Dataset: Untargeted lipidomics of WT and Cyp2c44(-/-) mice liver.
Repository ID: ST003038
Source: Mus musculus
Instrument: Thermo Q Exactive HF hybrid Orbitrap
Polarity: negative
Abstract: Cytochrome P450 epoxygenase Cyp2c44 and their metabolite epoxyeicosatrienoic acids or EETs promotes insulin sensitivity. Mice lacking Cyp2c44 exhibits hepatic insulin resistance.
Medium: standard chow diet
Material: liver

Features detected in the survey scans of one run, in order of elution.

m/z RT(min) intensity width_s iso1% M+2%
636.389 5.73 1.5e5 9 - -
866.483 5.73 1.4e5 16 - -
784.442 5.73 1.3e5 18 - -
273.098 5.75 1.4e6 7 - -
231.932 5.75 1.3e6 4 - -
397.260 5.75 1.3e6 4 - -
245.103 5.75 1.2e6 7 - -
481.390 5.75 1.1e6 7 36 -
509.385 5.75 1.1e6 6 - -
473.284 5.75 1.0e6 6 30 -
511.401 5.75 1.0e6 7 38 -
493.391 5.75 1.0e6 4 33 -
231.088 5.75 1.0e6 7 - -
702.399 5.75 9.4e5 6 40 27
523.401 5.75 8.9e5 6 32 -
567.427 5.75 8.7e5 7 38 -
283.192 5.75 8.3e5 7 - -
497.386 5.75 8.2e5 6 34 -
553.412 5.75 7.7e5 6 38 -
551.433 5.75 7.6e5 6 36 -
455.376 5.75 7.5e5 6 31 -
427.344 5.75 6.9e5 7 - -
890.468 5.75 6.8e5 34 - -
413.328 5.75 6.7e5 6 - -
580.326 5.75 6.6e5 6 - -
581.442 5.75 6.1e5 7 38 -
265.148 5.75 6.1e5 4 - -
287.114 5.75 5.9e5 7 - -
510.390 5.75 5.9e5 4 - -
597.437 5.75 5.7e5 7 39 -
537.417 5.75 5.6e5 6 36 -
413.365 5.75 5.6e5 6 - -
345.156 5.75 5.5e5 6 - -
329.162 5.75 5.3e5 6 - -
441.359 5.75 5.2e5 8 34 -
331.141 5.75 5.1e5 7 - -
583.458 5.75 5.0e5 7 41 -
315.146 5.75 5.0e5 7 - -
403.198 5.75 4.9e5 6 - -
595.422 5.75 4.8e5 6 - -
437.364 5.75 4.7e5 7 36 -
569.443 5.75 4.5e5 7 42 -
565.411 5.75 4.5e5 6 22 -
579.427 5.75 4.5e5 6 - -
625.468 5.75 4.4e5 7 - -
436.112 5.75 4.3e5 4 - -
359.172 5.75 4.3e5 7 - -
214.969 5.75 4.3e5 20 - -
539.432 5.75 4.2e5 7 - -
527.395 5.75 4.1e5 7 - -
639.484 5.75 4.1e5 6 - -
481.354 5.75 4.1e5 7 - -
623.453 5.75 4.0e5 7 33 -
383.281 5.75 4.0e5 6 - -
387.203 5.75 3.9e5 6 - -
513.417 5.75 3.9e5 6 - -
611.453 5.75 3.8e5 7 - -
471.406 5.75 3.7e5 7 - -
555.427 5.75 3.7e5 6 - -
622.372 5.75 3.6e5 17 42 -
653.464 5.75 3.6e5 6 - -
614.346 5.75 3.6e5 4 - -
255.088 5.75 3.6e5 7 - -
275.114 5.75 3.6e5 7 - -
639.448 5.75 3.5e5 7 - -
581.406 5.75 3.5e5 7 - -
419.193 5.75 3.5e5 6 - -
373.188 5.75 3.5e5 7 - -
313.131 5.75 3.5e5 6 - -
285.099 5.75 3.5e5 6 - -
641.463 5.75 3.5e5 6 - -
389.183 5.75 3.5e5 7 - -
343.141 5.75 3.5e5 6 - -
609.473 5.75 3.4e5 7 - -
433.209 5.75 3.4e5 6 - -
595.458 5.75 3.4e5 7 - -
607.458 5.75 3.4e5 6 - -
317.161 5.75 3.4e5 6 - -
549.417 5.75 3.4e5 6 - -
509.420 5.75 3.4e5 7 - -
535.401 5.75 3.4e5 7 - -
593.443 5.75 3.3e5 6 - -
229.072 5.75 3.3e5 6 - -
566.310 5.75 3.3e5 4 - -
329.125 5.75 3.2e5 6 - -
609.437 5.75 3.2e5 7 - -
613.432 5.75 3.2e5 6 - -
599.453 5.75 3.2e5 6 - -
373.151 5.75 3.2e5 7 - -
461.240 5.75 3.2e5 6 - -
511.367 5.75 3.2e5 6 - -
681.495 5.75 3.1e5 6 - -
477.235 5.75 3.1e5 6 - -
537.381 5.75 3.1e5 6 - -
555.389 5.75 3.1e5 7 - -
667.479 5.75 3.1e5 6 - -
585.437 5.75 3.0e5 7 - -
315.110 5.75 3.0e5 7 - -
553.449 5.75 3.0e5 7 - -
327.146 5.75 2.9e5 7 - -
